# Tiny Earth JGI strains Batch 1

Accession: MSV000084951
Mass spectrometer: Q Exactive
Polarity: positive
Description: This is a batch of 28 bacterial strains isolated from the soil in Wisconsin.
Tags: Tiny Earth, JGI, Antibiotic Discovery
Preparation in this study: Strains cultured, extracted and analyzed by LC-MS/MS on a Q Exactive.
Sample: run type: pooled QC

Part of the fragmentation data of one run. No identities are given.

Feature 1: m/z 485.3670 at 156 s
strong (>30%): 70.067 129.105 229.159
medium (5-30%): 72.083 84.047 84.083 86.099 97.031 102.094 110.074 120.083 136.064 136.078 147.079 183.153 188.074 205.101 215.143 230.118 244.134 244.170 245.118 485.367
weak (<5%): 71.070 101.073 115.089 116.073 123.119 130.052 130.068 152.059 159.095 187.111 203.106 230.163 250.121

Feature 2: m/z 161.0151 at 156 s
strong (>30%): 98.977 146.062
medium (5-30%): 70.067 72.082 86.098 116.988 118.067 132.083 132.960 136.064 136.078 141.104 144.083 147.065
weak (<5%): 56.966 101.010 102.093 116.073 119.021 120.083 130.067 134.999 145.000 155.084 158.999 159.094

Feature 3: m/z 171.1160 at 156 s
strong (>30%): 98.977 146.062
medium (5-30%): 70.067 72.082 86.098 102.093 116.988 118.067 132.960 136.064 136.078 141.104 144.083 147.065 159.094
weak (<5%): 116.073 119.021 120.083 132.083 145.000 149.026 155.084 169.136

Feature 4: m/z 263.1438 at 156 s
strong (>30%): 70.067 136.064 136.078 261.128
medium (5-30%): 72.083 84.046 84.083 86.098 98.062 102.093 107.051 110.073 116.073 120.083 123.119 129.105 130.067 137.081 141.105 149.026 154.076 155.084 181.100 205.101 211.111 229.158 233.132 235.123 243.187 245.132
weak (<5%): 62.062 71.070 73.049 147.047 195.116 244.133

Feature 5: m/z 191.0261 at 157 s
strong (>30%): 70.067 98.977 146.062 188.073
medium (5-30%): 72.082 86.098 102.093 116.988 118.067 132.960 136.064 136.078 141.104 144.083 147.065 159.094 169.136 170.063 181.100 189.077
weak (<5%): 116.073 120.083 130.067 132.083 145.000 155.084 158.062

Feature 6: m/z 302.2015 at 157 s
strong (>30%): 70.067 107.051 136.064 136.078 261.128
medium (5-30%): 72.083 84.083 86.098 98.062 102.093 110.073 116.073 120.083 129.105 137.081 149.026 154.076 155.084 229.159 233.132 245.132 262.131 285.139
weak (<5%): 71.070 73.049 84.046 91.059 113.073 119.051 130.067 147.047 188.074 205.101 244.133 285.014

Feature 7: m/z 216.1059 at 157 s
strong (>30%): 70.067 146.062 188.074
medium (5-30%): 72.083 86.098 98.977 102.093 118.067 136.064 136.078 141.105 144.083 147.066 170.063 181.100 189.077 197.132
weak (<5%): 84.083 98.062 107.051 116.073 120.083 132.961 143.075 145.086 155.084 158.063 169.136 205.100

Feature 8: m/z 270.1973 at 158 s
strong (>30%): 70.067 86.098 102.093 136.064 136.078 261.128
medium (5-30%): 62.062 72.083 73.049 84.046 84.083 98.062 107.051 110.074 116.073 120.083 123.119 129.105 130.067 137.081 149.026 154.076 155.084 181.100 195.116 205.101 229.159 233.132 235.123 243.187 244.133 245.132 254.165 262.131
weak (<5%): 81.072 125.073

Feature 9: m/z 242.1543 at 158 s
strong (>30%): 70.067 86.098 102.093 136.064 136.078 146.063 188.074
medium (5-30%): 72.083 73.049 84.046 84.083 98.062 98.977 107.051 110.073 116.073 118.067 120.083 123.119 129.105 130.067 137.081 141.105 144.083 149.026 155.084 158.063 159.094 181.100 189.077 195.116 205.101 211.148 229.159 233.132 235.123

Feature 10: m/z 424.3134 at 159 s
strong (>30%): 70.067 84.083 129.105 229.159
medium (5-30%): 72.083 73.049 84.047 86.099 91.060 102.094 110.074 116.073 120.083 136.064 136.078 147.079 149.026 183.153 187.111 188.074 203.085 205.101 215.143 230.118 230.163 244.134 244.170 285.015 355.076
weak (<5%): 112.089 115.089 123.119 130.068 203.106 245.118 261.128

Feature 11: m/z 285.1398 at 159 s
strong (>30%): 70.067 102.094 136.064 136.078 261.128
medium (5-30%): 72.083 84.083 86.099 98.062 107.051 110.074 116.073 120.083 123.119 129.105 137.081 149.026 154.076 155.084 229.159 233.133 245.133 262.132 285.139
weak (<5%): 62.062 71.070 73.049 81.072 84.046 91.060 113.073 130.068 147.047 205.101 243.187 244.133

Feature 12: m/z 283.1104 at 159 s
strong (>30%): 70.067 102.094 136.064 136.078 261.128
medium (5-30%): 72.083 84.046 84.083 86.098 98.062 107.051 110.074 116.073 120.083 123.119 129.105 130.068 137.081 149.026 154.076 155.084 205.101 229.159 233.132 244.133 245.133 262.131
weak (<5%): 62.062 71.070 73.049 98.977 147.047 166.064 188.074 195.116 243.187

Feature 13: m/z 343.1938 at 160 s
strong (>30%): 70.067 84.083 86.099 102.094 129.105 136.064 229.159 245.133
medium (5-30%): 72.083 73.049 84.046 91.060 98.062 98.978 110.074 116.073 120.083 123.119 130.068 136.078 149.026 159.095 188.074 195.091 205.101 215.143 217.137 230.118 244.134 244.170 285.015 302.201 304.182 317.086 324.151 343.193

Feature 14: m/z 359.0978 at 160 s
strong (>30%): 70.067 84.083 86.099 102.094 110.074 129.105 229.159
medium (5-30%): 72.083 73.049 84.046 91.060 98.978 115.089 116.073 120.083 123.119 130.068 136.064 136.078 147.079 149.026 159.095 188.074 195.091 205.101 215.143 230.118 244.134 244.170 245.133 285.015 317.086 324.151 343.194 346.228 355.076

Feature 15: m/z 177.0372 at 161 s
strong (>30%): 98.977 146.062
medium (5-30%): 70.067 72.082 86.098 116.988 118.067 136.064 136.078 144.083 147.065 170.063
weak (<5%): 116.073 119.021 132.083 132.960 155.084 159.094

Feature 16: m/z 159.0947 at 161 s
strong (>30%): 98.977 146.062
medium (5-30%): 70.067 86.098 116.988 118.067 132.960 136.064 136.078 144.083 147.065 159.094
weak (<5%): 72.082 101.010 119.021 130.067 132.083 155.084

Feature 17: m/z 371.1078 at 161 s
strong (>30%): 70.067 84.083 86.099 102.094 110.074 129.105 229.159
medium (5-30%): 72.083 73.049 84.047 91.060 115.089 116.073 120.083 123.119 130.068 136.064 136.078 147.079 149.026 155.084 159.095 188.074 195.091 203.085 205.101 215.143 230.118 244.134 244.170 285.015 317.087 324.151 343.194 346.229 355.076

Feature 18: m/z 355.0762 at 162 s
strong (>30%): 70.067 84.083 86.099 102.094 110.074 129.105 229.159 245.133
medium (5-30%): 72.083 73.049 84.047 91.060 98.062 98.978 116.073 120.083 123.119 130.068 136.064 136.078 149.026 159.095 188.074 195.091 205.101 215.143 217.138 230.118 244.134 285.015 304.182 317.086 324.151 343.194 346.228 355.076

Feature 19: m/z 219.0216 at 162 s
strong (>30%): 118.067 146.062 188.073
medium (5-30%): 70.067 86.098 136.064 136.078 144.083 147.066 170.063 197.131
weak (<5%): 72.083 98.977 142.067 143.075 189.077

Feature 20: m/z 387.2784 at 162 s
strong (>30%): 70.067 84.083 86.099 102.094 129.105 229.159
medium (5-30%): 72.083 73.049 84.047 91.060 110.074 115.089 116.073 120.083 123.119 130.068 136.064 136.078 147.079 149.026 155.085 188.074 203.085 205.101 215.143 230.118 244.134 244.170 285.015 317.086 343.194 346.229 355.076
weak (<5%): 98.978 230.163 284.145

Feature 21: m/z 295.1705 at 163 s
strong (>30%): 70.067 136.064 136.078 261.128
medium (5-30%): 72.083 84.083 86.098 98.062 102.093 107.051 110.074 120.083 129.105 154.076 155.084 229.159 233.132 245.133 262.131 285.139
weak (<5%): 71.070 73.049 84.046 91.059 113.073 116.073 130.067 137.081 147.047 149.026 188.074 195.116 205.101 230.117 244.133 285.014

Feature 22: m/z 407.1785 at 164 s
strong (>30%): 70.067 84.083 86.099 129.105 229.159
medium (5-30%): 72.083 73.049 84.047 91.060 97.031 102.094 110.074 116.073 120.083 130.068 136.064 136.078 147.079 149.026 183.153 188.074 203.085 205.101 215.143 230.118 230.163 244.134 244.170 285.015 317.086 355.076 387.278
weak (<5%): 115.089 156.080 203.106 286.015

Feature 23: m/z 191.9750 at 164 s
strong (>30%): 146.062 188.073
medium (5-30%): 70.067 72.082 86.098 98.977 116.988 118.067 136.064 136.078 144.083 147.065 159.094 170.063 189.077
weak (<5%): 132.083 181.100

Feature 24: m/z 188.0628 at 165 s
strong (>30%): 146.063
medium (5-30%): 70.067 86.098 98.977 116.988 118.067 136.064 136.078 144.083 147.066 159.094 170.063
weak (<5%): 72.083 132.083 132.961 181.100

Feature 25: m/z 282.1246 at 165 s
strong (>30%): 70.067 86.098 136.064 136.078 261.128
medium (5-30%): 72.083 84.083 98.062 102.093 107.051 110.073 116.073 120.083 129.105 130.067 137.081 149.026 154.076 155.084 188.074 195.116 205.101 229.159 230.117 233.132 244.133 254.165 262.131
weak (<5%): 71.070 73.049 84.046 98.977 147.047 203.085 215.143 245.133

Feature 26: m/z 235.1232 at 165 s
strong (>30%): 70.067 86.098 136.064 136.078 146.062 188.074
medium (5-30%): 72.083 84.046 84.083 98.062 102.093 107.051 110.073 116.073 118.067 120.083 129.105 130.067 132.083 137.081 144.083 147.066 155.084 158.063 159.094 169.136 170.063 181.100 189.077 195.116 197.132 198.135 203.085 205.100 229.158 233.132

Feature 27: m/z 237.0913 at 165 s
strong (>30%): 70.067 86.098 136.064 136.078 146.062 188.074 197.132
medium (5-30%): 72.083 84.046 84.083 98.062 102.093 107.051 110.073 116.073 118.067 120.083 124.114 129.105 130.067 132.083 144.083 147.066 155.084 158.063 159.094 169.136 181.100 189.077 198.135 205.100 229.158
weak (<5%): 149.026 154.076 230.117 233.132

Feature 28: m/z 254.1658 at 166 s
strong (>30%): 70.067 86.098 136.064 136.078
medium (5-30%): 72.083 84.046 84.083 98.062 102.093 107.051 110.073 116.073 120.083 129.105 130.067 137.081 149.026 155.084 158.063 181.100 188.074 195.116 205.101 229.158 230.117 233.132 235.123 244.133
weak (<5%): 71.070 73.049 146.063 154.076 197.132 203.085 245.133 254.165

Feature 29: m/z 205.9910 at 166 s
strong (>30%): 146.062 188.073
medium (5-30%): 70.067 86.098 98.977 118.067 136.064 136.078 144.083 147.065 170.062 189.077 197.131
weak (<5%): 72.082 181.100

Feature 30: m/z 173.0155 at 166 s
strong (>30%): 146.062
medium (5-30%): 70.067 86.098 98.977 116.988 118.067 144.083 147.065 159.094 170.062
weak (<5%): 72.082 132.083 136.064 136.078

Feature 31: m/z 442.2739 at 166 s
strong (>30%): 70.067 229.159
medium (5-30%): 72.083 84.047 84.083 86.099 110.074 120.083 129.105 136.064 136.078 147.079 149.026 188.074 203.085 205.101 215.143 230.118 244.134
weak (<5%): 71.070 97.031 102.094 112.089 115.089 116.073 130.068 152.060 155.084 159.095 183.153 187.111 203.106 230.163 244.170 261.059 387.278

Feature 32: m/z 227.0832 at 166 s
strong (>30%): 118.067 146.062 188.073
medium (5-30%): 70.067 86.098 136.064 136.078 143.075 144.083 147.065 170.063 197.131
weak (<5%): 72.082 142.067 189.077

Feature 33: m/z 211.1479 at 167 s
strong (>30%): 146.062 188.073
medium (5-30%): 70.067 86.098 98.977 118.067 136.064 136.078 144.083 147.065 170.063 189.077 197.131
weak (<5%): 72.082 143.075 181.100

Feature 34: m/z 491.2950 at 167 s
strong (>30%): 70.067 229.159
medium (5-30%): 72.083 84.047 84.083 86.099 97.031 110.074 129.105 130.068 136.064 136.078 147.079 188.074 205.101 230.118 244.134 244.170
weak (<5%): 71.070 102.094 104.055 115.089 116.073 120.083 130.052 152.060 159.095 183.153 203.085 203.106 215.143 227.083 230.163 245.118 247.116 261.059

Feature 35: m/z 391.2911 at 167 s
strong (>30%): 70.067 84.083 86.099 129.105 229.159
medium (5-30%): 72.083 73.049 84.047 91.060 110.074 115.089 116.073 120.083 130.068 136.064 136.078 147.079 149.026 155.084 183.153 188.074 203.085 205.101 215.143 230.118 244.134 244.170 284.144 285.015 317.086 343.194 355.076 387.278
weak (<5%): 153.069 159.095 230.163

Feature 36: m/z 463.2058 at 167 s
strong (>30%): 70.067 84.083 229.159
medium (5-30%): 72.083 86.099 97.031 110.074 129.105 130.068 136.064 136.078 147.079 188.074 203.085 205.101 230.118 244.134
weak (<5%): 71.071 84.047 102.094 104.055 115.089 116.073 120.083 130.052 152.060 159.095 183.153 203.106 215.143 227.083 230.163 244.170 245.118 247.116 261.060

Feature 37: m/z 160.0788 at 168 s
strong (>30%): 98.977 146.062
medium (5-30%): 70.067 86.098 118.067 136.064 144.083 147.066
weak (<5%): 72.083 116.988 132.083 136.078

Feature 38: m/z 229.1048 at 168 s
strong (>30%): 70.067 136.064 136.078 146.062 188.074 197.132
medium (5-30%): 72.083 84.046 84.083 86.098 98.062 98.977 107.051 110.073 116.073 118.067 119.071 120.083 129.105 130.067 132.083 144.083 145.087 147.066 155.084 158.063 159.094 169.136 170.063 181.100 189.077 195.116 198.135 203.085 205.100
weak (<5%): 124.114

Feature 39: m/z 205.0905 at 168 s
strong (>30%): 146.062 188.074
medium (5-30%): 70.067 118.067 144.083 147.066 170.063 189.077 197.132
weak (<5%): 86.098 98.977 136.064 136.078

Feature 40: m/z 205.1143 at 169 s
strong (>30%): 146.062 188.074
medium (5-30%): 70.067 118.067 144.083 147.066 170.063 189.077 197.132
weak (<5%): 86.098 98.977 136.078
